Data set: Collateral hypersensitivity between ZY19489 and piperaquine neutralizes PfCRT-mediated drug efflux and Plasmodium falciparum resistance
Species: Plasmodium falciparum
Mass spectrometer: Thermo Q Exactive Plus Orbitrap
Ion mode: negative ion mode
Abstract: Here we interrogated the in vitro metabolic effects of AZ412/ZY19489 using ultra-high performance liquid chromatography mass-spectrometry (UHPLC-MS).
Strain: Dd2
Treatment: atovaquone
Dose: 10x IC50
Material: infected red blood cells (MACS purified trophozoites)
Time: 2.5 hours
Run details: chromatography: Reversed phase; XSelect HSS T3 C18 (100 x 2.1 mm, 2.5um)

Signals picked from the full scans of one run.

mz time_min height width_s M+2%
214.182 10.24 6.2e5 6 -
214.182 10.29 6.4e5 6 -
145.051 10.45 1.6e5 8 -
306.193 10.55 7.8e4 279 -
306.050 10.69 1.1e5 9 -
157.087 10.83 6.0e5 83 -
217.003 10.84 5.5e5 78 -
160.936 10.85 1.5e5 161 -
133.051 10.89 7.4e4 23 -
219.088 11.02 1.6e5 5 -
219.088 11.11 1.6e5 5 -
313.081 11.12 7.5e4 9 -
147.066 11.23 1.8e5 7 -
218.104 11.25 9.3e4 53 -
223.020 11.35 1.2e5 186 -
214.182 11.37 6.3e5 5 -
259.130 11.38 7.5e4 8 -
369.022 11.45 2.2e5 6 -
695.088 11.45 1.2e5 5 -
710.099 11.45 8.1e4 5 -
348.038 11.45 7.2e4 5 -
173.082 11.50 4.1e5 16 -
116.035 11.54 2.3e5 24 -
337.045 11.54 1.0e5 5 -
157.087 11.61 6.2e5 9 -
172.098 11.66 5.0e5 29 -
171.067 11.68 4.3e5 9 -
195.033 11.70 4.1e5 7 4
172.098 11.78 6.2e5 10 -
174.899 11.78 1.2e5 5 -
172.901 11.78 1.1e5 6 -
205.072 11.78 7.1e4 3 -
339.040 11.80 3.2e5 7 5
158.025 11.80 1.6e5 5 -
635.124 11.80 8.4e4 5 -
214.182 11.84 7.2e5 7 -
177.077 11.84 2.9e5 35 -
205.072 11.84 9.2e4 4 -
321.050 11.84 7.0e4 7 -
154.015 11.88 7.7e4 50 -
214.182 11.93 6.6e5 8 -
205.072 11.93 9.7e4 5 -
259.023 11.96 1.7e5 12 -
428.059 11.96 8.5e4 7 -
172.098 11.97 7.0e5 5 -
382.174 12.01 8.9e4 7 -
540.207 12.01 7.7e4 7 -
129.056 12.02 2.5e5 9 -
248.033 12.02 2.4e5 6 -
116.035 12.03 2.9e5 27 -
209.059 12.03 1.3e5 38 13
218.104 12.11 2.4e5 10 -
344.245 12.11 1.1e5 374 -
219.088 12.12 5.0e5 75 -
239.091 12.12 7.0e4 22 -
262.130 12.12 7.0e4 31 -
214.182 12.13 6.4e5 19 -
122.025 12.13 1.1e5 6 -
205.072 12.13 1.0e5 33 -
210.150 12.14 2.9e5 16 -
483.185 12.15 5.0e5 6 -
127.001 12.17 1.7e5 187 -
344.281 12.17 8.8e4 8 -
199.023 12.20 1.7e5 6 -
257.028 12.20 7.6e4 4 -
214.988 12.21 7.6e4 6 -
299.006 12.24 1.3e5 24 -
201.026 12.25 7.0e4 18 -
332.147 12.26 1.3e5 6 -
202.988 12.28 2.8e5 26 -
111.045 12.32 1.2e5 6 -
155.035 12.33 2.9e5 6 -
245.034 12.35 1.5e5 45 -
214.182 12.37 6.2e5 3 -
232.119 12.37 5.3e5 140 -
151.040 12.39 9.3e4 6 -
488.237 12.40 1.2e5 7 -
246.135 12.43 9.2e4 154 -
204.124 12.43 7.0e4 33 -
219.143 12.48 1.2e5 267 -
394.124 12.52 1.1e5 7 -
183.028 12.58 9.3e4 27 -
214.182 12.64 6.3e5 16 -
246.171 12.64 2.1e5 210 -
354.129 12.64 1.1e5 7 -
152.072 12.68 1.1e5 7 -
157.087 12.69 6.6e5 46 -
142.051 12.69 1.1e5 20 -
207.049 12.69 9.6e4 27 -
169.048 12.80 4.4e5 49 -
245.114 12.80 2.7e5 6 -
157.087 12.81 6.9e5 27 -
195.027 12.81 1.8e5 51 -
115.004 12.81 1.5e5 12 -
200.166 12.81 1.4e5 49 -
474.236 12.81 1.2e5 7 -
179.015 12.81 8.3e4 26 -
131.014 12.81 8.2e4 60 -
183.066 12.81 7.8e4 6 -
147.047 12.81 7.0e4 65 -
